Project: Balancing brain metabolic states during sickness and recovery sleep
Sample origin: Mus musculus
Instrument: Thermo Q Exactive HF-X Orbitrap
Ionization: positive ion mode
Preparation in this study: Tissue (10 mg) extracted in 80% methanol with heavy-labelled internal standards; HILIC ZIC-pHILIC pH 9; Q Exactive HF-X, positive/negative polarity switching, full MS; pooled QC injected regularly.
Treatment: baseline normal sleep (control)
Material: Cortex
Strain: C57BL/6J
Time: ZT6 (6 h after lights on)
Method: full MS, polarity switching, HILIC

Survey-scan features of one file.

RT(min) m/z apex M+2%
1.46 123.117 1.7e6 -
1.46 190.147 1.4e6 -
1.46 84.620 1.1e6 -
1.46 86.951 1.1e6 -
1.46 403.284 9.8e5 -
1.46 147.065 7.8e5 -
1.46 285.278 7.1e5 -
1.46 163.148 6.6e5 -
1.48 284.282 5.1e6 -
1.48 390.321 3.1e6 -
1.48 284.330 2.9e6 -
1.48 284.312 2.5e6 -
1.48 284.279 2.4e6 -
1.48 746.605 1.9e6 -
1.48 281.247 1.8e6 -
1.48 284.273 1.7e6 -
1.48 84.619 1.7e6 -
1.48 780.553 1.6e6 -
1.48 299.258 1.6e6 -
1.48 81.070 1.4e6 -
1.48 714.605 1.3e6 -
1.48 422.311 1.1e6 -
1.48 774.601 1.1e6 -
1.48 297.082 8.0e5 -
1.48 203.107 8.0e5 -
1.48 86.951 7.3e5 -
1.48 85.126 6.2e5 -
1.50 846.441 2.5e6 -
1.50 706.538 2.4e6 -
1.50 104.062 2.3e6 -
1.50 373.295 2.2e6 -
1.50 117.070 2.2e6 -
1.50 108.059 2.1e6 -
1.50 387.193 1.9e6 -
1.50 460.254 1.6e6 -
1.50 190.144 1.6e6 -
1.50 256.850 1.6e6 -
1.50 209.154 1.5e6 -
1.50 104.052 1.4e6 -
1.50 115.054 1.4e6 -
1.50 221.117 1.2e6 -
1.50 398.204 1.2e6 -
1.50 83.049 1.1e6 -
1.50 595.614 8.1e5 -
1.50 327.008 7.6e5 -
1.50 190.395 7.5e5 -
1.50 108.310 7.5e5 -
1.52 103.801 5.5e6 -
1.52 103.802 4.3e6 -
1.52 300.290 3.3e6 -
1.52 118.065 2.6e6 -
1.52 345.274 2.2e6 -
1.52 71.324 2.2e6 -
1.52 103.054 1.6e6 -
1.52 357.300 1.5e6 -
1.52 285.694 1.5e6 -
1.52 375.310 1.4e6 -
1.52 149.060 1.4e6 -
1.52 282.906 1.4e6 -
1.52 253.253 1.2e6 -
1.52 85.028 1.2e6 -
1.52 263.237 1.1e6 -
1.52 159.065 9.7e5 -
1.52 279.232 9.3e5 -
1.52 108.309 8.5e5 -
1.52 327.328 8.3e5 -
1.52 460.269 8.2e5 -
1.52 142.123 8.0e5 -
1.52 93.070 7.8e5 -
1.52 139.112 7.4e5 -
1.52 141.895 7.4e5 -
1.52 344.327 7.0e5 -
1.52 419.315 6.1e5 -
1.54 270.279 4.5e6 -
1.54 243.684 3.9e6 -
1.54 109.101 3.6e6 -
1.54 295.117 3.3e6 -
1.54 133.065 3.0e6 -
1.54 71.323 2.8e6 -
1.54 108.058 2.5e6 -
1.54 643.606 2.3e6 -
1.54 312.253 1.9e6 -
1.54 746.568 1.6e6 -
1.54 396.310 1.5e6 -
1.54 129.055 1.2e6 -
1.54 111.044 1.2e6 -
1.54 119.096 1.0e6 -
1.54 151.112 1.0e6 -
1.54 72.043 9.2e5 -
1.54 614.571 8.0e5 -
1.54 161.096 7.1e5 -
1.55 285.293 4.9e6 -
1.55 731.606 4.1e6 -
1.55 415.194 3.8e6 -
1.55 284.307 3.6e6 -
1.55 397.201 3.4e6 -
1.55 316.284 2.9e6 -
1.55 415.224 2.5e6 -
1.55 270.243 2.4e6 -
1.55 432.220 1.8e6 -
